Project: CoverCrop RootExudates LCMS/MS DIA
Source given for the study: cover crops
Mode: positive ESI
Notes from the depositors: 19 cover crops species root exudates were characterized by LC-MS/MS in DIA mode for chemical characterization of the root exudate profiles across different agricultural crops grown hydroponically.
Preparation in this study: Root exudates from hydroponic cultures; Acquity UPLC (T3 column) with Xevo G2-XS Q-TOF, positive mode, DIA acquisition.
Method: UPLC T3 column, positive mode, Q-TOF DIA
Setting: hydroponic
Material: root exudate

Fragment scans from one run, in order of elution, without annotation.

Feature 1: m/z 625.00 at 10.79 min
strong (>30%): 251.0473 273.0290 467.3072
medium (5-30%): 98.9618 152.0620 153.0697 201.0467 215.0262 279.0944 355.2824 374.3037 385.1555 443.3332 467.8098

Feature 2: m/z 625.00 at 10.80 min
strong (>30%): 201.0467 251.0474 273.0290 279.0940 467.3078
medium (5-30%): 98.9618 100.0761 152.0620 153.0701 355.2820 383.2036 385.1562 467.8092 487.3603

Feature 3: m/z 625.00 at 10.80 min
strong (>30%): 98.9618 201.0469 251.0471 273.0294 279.0942 355.2823 467.3077 467.8095
medium (5-30%): 100.0763 153.0703 256.2637 383.2047 487.3593 531.3854

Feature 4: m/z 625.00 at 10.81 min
strong (>30%): 98.9617 100.0764 201.0468 251.0468 256.2638 273.0291 279.0939 355.2827 383.2045 467.3084 467.8105 531.3857 575.4137 619.3114

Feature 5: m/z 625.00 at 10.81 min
strong (>30%): 201.0471 256.2641 279.0941 467.3080
medium (5-30%): 98.9616 100.0762 251.0470 257.2673 301.0764 355.2841 383.2039 467.8099 575.4100 619.3115

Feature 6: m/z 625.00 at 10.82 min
strong (>30%): 256.2639
medium (5-30%): 98.9616 100.0759 201.0469 257.2668 279.0940 355.2830 368.4250 374.3024 383.2045 391.3177 467.3072 467.8100 619.3102

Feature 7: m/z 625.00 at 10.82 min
strong (>30%): 256.2640
medium (5-30%): 98.9616 100.0757 201.0472 257.2675 279.0937 368.4252 369.4286 374.3022 383.2043 391.3170 467.3078 467.8091 619.3099

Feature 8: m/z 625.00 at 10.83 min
strong (>30%): 256.2639 368.4255
medium (5-30%): 98.9614 201.0468 257.2674 279.0934 369.4279 374.3042 467.3073 619.3101
weak (<5%): 100.0761 383.2037 391.3185 467.8094

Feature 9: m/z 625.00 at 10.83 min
strong (>30%): 256.2638 368.4255
medium (5-30%): 98.9619 201.0464 257.2673 279.0941 369.4293 374.3037 467.3082 619.3108
weak (<5%): 88.0764 102.0919 353.1729 391.3183

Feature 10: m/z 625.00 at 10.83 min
strong (>30%): 256.2641 368.4254
medium (5-30%): 257.2675 369.4291 374.3033 619.3107
weak (<5%): 98.9618 102.0918 201.0467 279.0942 355.2819 370.4324 391.3185 467.3073

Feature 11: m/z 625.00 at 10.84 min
strong (>30%): 256.2640 368.4253
medium (5-30%): 257.2674 369.4287 619.3102
weak (<5%): 98.9614 201.0472 279.0938 355.2825 370.4315 374.3031 385.1790 467.3075

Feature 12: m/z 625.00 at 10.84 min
strong (>30%): 368.4253
medium (5-30%): 256.2642 369.4288 619.3107
weak (<5%): 98.9619 201.0477 257.2675 279.0940 355.2831 370.4318 374.3037 385.1788 467.3085
